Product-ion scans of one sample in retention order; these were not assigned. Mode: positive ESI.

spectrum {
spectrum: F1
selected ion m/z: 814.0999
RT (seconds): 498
Ion m/z	RelativeIntensity %
125.0020	2
184.0731	100
185.0744	2
633.6447	2
756.5394	4
795.6743	6
}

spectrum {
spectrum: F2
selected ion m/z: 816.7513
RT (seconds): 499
Ion m/z	RelativeIntensity %
86.0983	3
125.0006	7
184.0737	100
184.9632	5
185.0764	35
758.5661	7
798.6898	20
814.0834	11
}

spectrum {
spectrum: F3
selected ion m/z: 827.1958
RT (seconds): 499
Ion m/z	RelativeIntensity %
184.0735	45
185.0762	3
654.6108	17
655.6135	13
778.6022	36
779.6037	29
815.6951	99
816.6987	100
817.6967	3
827.1839	23
}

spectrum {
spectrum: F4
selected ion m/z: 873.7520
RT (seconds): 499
Ion m/z	RelativeIntensity %
184.0738	17
815.6947	100
873.7481	14
}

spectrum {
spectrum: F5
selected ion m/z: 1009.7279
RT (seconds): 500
Ion m/z	RelativeIntensity %
184.0737	13
815.6983	100
1009.7267	21
}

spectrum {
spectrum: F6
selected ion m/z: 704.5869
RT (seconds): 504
Ion m/z	RelativeIntensity %
184.0735	8
185.0755	1
261.2224	1
333.2781	1
383.3102	1
385.3427	1
405.2991	6
407.3150	15
409.3310	10
433.3315	2
435.3424	1
463.3787	1
487.3795	1
517.4285	1
545.4787	1
571.4658	3
599.4990	11
619.5246	2
669.5435	2
687.5486	5
687.5830	2
704.5787	100
}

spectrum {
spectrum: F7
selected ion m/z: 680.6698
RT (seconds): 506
Ion m/z	RelativeIntensity %
59.0631	10
383.3073	5
383.3295	2
409.3276	4
427.0105	3
437.3667	2
439.2030	3
491.4124	14
495.2594	16
519.4626	2
551.3255	18
607.3915	24
621.0446	7
621.5718	2
622.6047	2
662.6456	12
663.4454	100
680.6604	88
}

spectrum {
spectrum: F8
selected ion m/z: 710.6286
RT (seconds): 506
Ion m/z	RelativeIntensity %
59.0636	4
83.0889	2
100.1134	15
264.2705	2
280.2516	2
357.3214	2
367.3112	2
413.3027	7
454.4291	3
593.6255	5
605.5970	3
605.6409	5
611.6121	3
650.4388	2
669.2264	3
674.6426	2
675.5346	4
692.5924	3
692.6559	22
693.5101	3
708.3963	3
710.6243	100
}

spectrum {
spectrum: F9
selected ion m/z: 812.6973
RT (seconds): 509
Ion m/z	RelativeIntensity %
184.0726	32
264.2680	26
282.2746	2
511.3910	2
602.6211	3
614.6215	12
616.6357	2
632.6316	46
650.6400	5
671.6225	4
777.6632	2
794.6827	100
}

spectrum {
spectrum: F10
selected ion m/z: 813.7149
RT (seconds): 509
Ion m/z	RelativeIntensity %
124.9992	2
184.0729	100
185.0760	3
217.0177	10
264.2690	10
265.2705	6
615.6218	6
619.5233	13
632.6203	4
633.6351	23
672.6295	3
795.6835	77
811.0411	2
811.1005	4
}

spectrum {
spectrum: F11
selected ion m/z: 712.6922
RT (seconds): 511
Ion m/z	RelativeIntensity %
59.0619	11
88.0788	7
89.0787	4
264.2721	3
311.2866	2
339.2813	2
339.3016	4
369.3468	19
439.3358	7
453.3657	1
467.3796	1
551.5076	3
579.5297	7
605.5587	8
607.6094	20
644.5997	5
654.6183	4
677.5713	49
694.6360	2
694.6565	5
695.5700	4
712.6930	100
}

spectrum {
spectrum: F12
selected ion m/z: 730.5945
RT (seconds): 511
Ion m/z	RelativeIntensity %
184.0708	3
261.2136	3
339.2927	2
383.3234	6
409.3249	2
433.3359	9
435.3462	14
437.3471	2
457.3269	3
489.3844	2
536.5272	4
545.4417	5
571.4713	3
597.4899	9
625.5336	5
645.5392	17
645.5982	10
668.5363	3
695.5737	3
713.5666	5
713.6024	2
730.5930	100
}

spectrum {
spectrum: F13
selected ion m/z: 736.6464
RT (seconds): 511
Ion m/z	RelativeIntensity %
100.1128	14
194.9864	5
264.2668	22
265.2777	10
282.2826	6
336.1972	4
340.2900	8
369.3558	19
431.2844	9
449.2970	8
601.6028	6
613.6256	9
630.6098	15
631.6173	100
648.6217	6
649.6216	26
649.6655	7
676.4521	4
676.5035	4
701.5660	23
719.5732	5
719.5918	8
}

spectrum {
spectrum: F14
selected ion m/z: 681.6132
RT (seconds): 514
Ion m/z	RelativeIntensity %
59.0626	25
263.2354	6
379.2823	6
380.2878	11
381.3030	13
382.3043	15
383.3141	65
384.3181	83
407.3158	48
408.3165	74
410.3367	6
435.3477	14
436.3514	24
496.2647	4
547.4731	6
548.4760	26
575.5026	16
576.5074	100
604.5316	10
605.6035	5
608.3948	8
664.4620	21
}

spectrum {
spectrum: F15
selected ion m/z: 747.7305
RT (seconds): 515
Ion m/z	RelativeIntensity %
59.0629	9
100.1156	3
184.0727	2
262.2529	5
264.2682	18
282.2804	4
370.3566	3
430.3220	2
431.3315	4
600.6166	2
612.6063	7
612.6330	3
630.5529	2
630.6109	100
648.6243	28
747.7223	22
}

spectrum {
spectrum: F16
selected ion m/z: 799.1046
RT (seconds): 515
Ion m/z	RelativeIntensity %
217.0181	61
393.0336	3
411.0467	100
587.0534	4
605.0718	33
781.0858	3
799.1092	18
}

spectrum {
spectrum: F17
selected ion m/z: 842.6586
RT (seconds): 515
Ion m/z	RelativeIntensity %
116.9689	3
134.9758	1
184.0729	17
185.0771	2
195.0350	52
237.0819	3
630.6048	5
644.6381	1
648.5151	2
648.5476	1
782.4957	2
783.6160	2
784.5873	6
824.7024	1
825.5071	1
825.6747	2
839.9700	3
842.6693	100
}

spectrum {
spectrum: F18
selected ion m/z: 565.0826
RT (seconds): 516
Ion m/z	RelativeIntensity %
116.9687	3
195.0364	23
268.9499	3
310.9962	5
329.0076	14
353.0417	3
371.0545	100
565.0804	9
}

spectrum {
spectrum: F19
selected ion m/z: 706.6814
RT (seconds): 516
Ion m/z	RelativeIntensity %
59.0629	12
266.2841	2
407.3131	5
409.3294	18
411.3470	10
435.3480	6
461.3575	2
463.3780	2
489.3922	13
491.4088	2
517.4296	9
519.4387	4
545.4527	3
573.4833	5
589.6090	3
601.5162	5
606.6161	2
607.6189	16
630.6188	4
671.5594	1
689.5698	5
706.6767	100
}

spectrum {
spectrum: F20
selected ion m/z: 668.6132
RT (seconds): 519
Ion m/z	RelativeIntensity %
339.2882	49
340.2964	2
369.0846	9
369.3384	57
370.3297	2
381.3081	4
383.3191	5
395.3189	9
397.3328	2
409.3326	7
423.3510	6
437.3699	2
451.3791	7
535.4709	4
549.4844	2
563.5134	6
632.6228	3
633.5754	100
650.6375	24
651.3385	10
651.5667	4
651.6022	5
}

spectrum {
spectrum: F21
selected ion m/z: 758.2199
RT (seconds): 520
Ion m/z	RelativeIntensity %
147.0652	1
184.0727	13
207.0315	2
221.0841	4
225.0393	1
266.9987	1
281.0515	16
295.1029	1
299.0655	1
326.9658	2
341.0168	7
355.0681	6
359.0253	1
369.1289	1
415.0329	5
429.0911	8
475.0052	1
503.1098	12
741.1547	1
755.7865	1
755.8140	1
758.2201	100
}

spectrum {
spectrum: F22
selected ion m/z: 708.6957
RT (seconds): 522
Ion m/z	RelativeIntensity %
59.0628	12
408.3166	3
409.3291	2
410.3389	2
411.3500	3
412.3583	2
413.3460	1
413.3629	3
434.3290	3
435.3333	2
435.3554	1
463.3730	2
549.4670	1
575.5042	3
603.5272	3
632.6327	2
650.6327	1
650.6749	2
690.6440	1
691.4848	1
691.5674	4
708.6943	100
}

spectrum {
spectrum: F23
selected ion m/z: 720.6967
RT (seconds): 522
Ion m/z	RelativeIntensity %
59.0633	11
184.0734	5
264.2607	1
296.2961	2
369.3564	4
447.3117	1
579.5302	34
605.5541	3
615.6344	3
620.4904	1
621.6176	1
626.6296	1
633.6321	12
633.6673	1
644.6182	7
644.6478	1
644.6801	1
660.6000	2
662.5400	2
662.6418	1
703.5497	5
720.6938	100
}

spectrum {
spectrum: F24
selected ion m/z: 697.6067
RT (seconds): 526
Ion m/z	RelativeIntensity %
59.0624	16
60.0666	1
135.1185	1
175.1501	1
264.2711	1
293.2144	1
294.2183	2
311.2125	1
312.2224	1
369.3477	10
370.3559	14
580.5318	1
582.5424	4
618.5995	1
618.6245	2
621.6351	1
636.6224	2
680.5578	1
680.5903	1
680.6146	1
695.3616	1
697.6013	100
}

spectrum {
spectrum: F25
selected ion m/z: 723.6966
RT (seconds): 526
Ion m/z	RelativeIntensity %
59.0624	5
175.1445	2
243.2063	2
250.2489	6
252.2655	4
264.2685	21
282.2783	3
320.2281	2
369.3520	24
370.3532	46
600.6081	12
606.6075	8
606.6400	3
608.5632	5
616.6503	3
618.6164	100
624.6254	14
636.6292	40
688.5720	8
706.4934	10
706.5521	5
723.6998	21
}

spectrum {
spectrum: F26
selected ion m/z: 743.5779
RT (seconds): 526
Ion m/z	RelativeIntensity %
184.0749	8
195.0330	2
621.4751	4
658.5668	3
658.6036	100
661.5081	12
661.5305	3
661.5478	21
661.6304	3
681.5829	8
685.6386	4
708.4941	7
743.5870	64
}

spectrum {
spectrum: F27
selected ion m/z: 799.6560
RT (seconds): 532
Ion m/z	RelativeIntensity %
59.0628	4
184.0741	5
217.0176	13
218.0212	1
393.0382	1
411.0454	18
412.0474	6
463.3857	1
515.3756	1
526.4092	1
543.4164	1
587.0541	1
605.0664	4
605.5457	1
606.0693	2
606.0953	1
714.5932	1
739.5281	1
739.5934	1
763.5557	1
782.6304	1
799.6525	100
}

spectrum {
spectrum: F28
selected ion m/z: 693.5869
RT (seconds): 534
Ion m/z	RelativeIntensity %
59.0633	7
195.0392	3
321.2285	2
393.3255	1
394.3534	1
573.2883	1
577.5200	4
578.5302	6
579.5279	1
582.2440	1
635.5370	32
635.6025	2
658.5792	10
675.3955	1
675.6430	5
687.5453	3
687.5709	3
693.5917	100
}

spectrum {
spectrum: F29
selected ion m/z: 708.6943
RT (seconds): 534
Ion m/z	RelativeIntensity %
59.0631	13
155.1446	2
183.1733	2
263.2362	4
409.3310	17
411.3476	100
435.3495	3
437.3611	13
463.3773	31
465.3943	8
491.4087	86
493.4211	4
519.4396	73
521.4563	7
547.4693	32
575.5024	9
632.6365	3
673.5860	2
691.5895	4
706.3572	2
}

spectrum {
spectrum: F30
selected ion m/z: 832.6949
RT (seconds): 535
Ion m/z	RelativeIntensity %
116.9660	2
184.0737	8
185.0799	2
195.0346	21
223.1692	1
397.3869	5
523.4665	2
533.4152	3
535.4389	3
559.4313	9
575.4879	4
575.5126	5
577.5207	3
587.4776	3
599.5239	2
649.5071	2
770.5905	4
772.6120	2
772.6495	1
773.4888	3
815.6712	9
832.6949	100
}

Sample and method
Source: Homo sapiens
Study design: Plasma from patients with treatment-resistant depression undergoing electroconvulsive therapy was profiled by untargeted LC-MS. Samples were taken before the first ECT treatment and about 3 weeks later, before the tenth treatment, to look for biomarkers of treatment response.
Run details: method: QTOF positive mode; material: blood plasma; clinical group: treatment-resistant depression; time: about 3 weeks, before tenth ECT; treatment: electroconvulsive therapy
Study: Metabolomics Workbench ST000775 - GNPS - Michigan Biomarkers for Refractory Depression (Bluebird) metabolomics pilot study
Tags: Metabolomics Workbench, ST000775, MS analysis
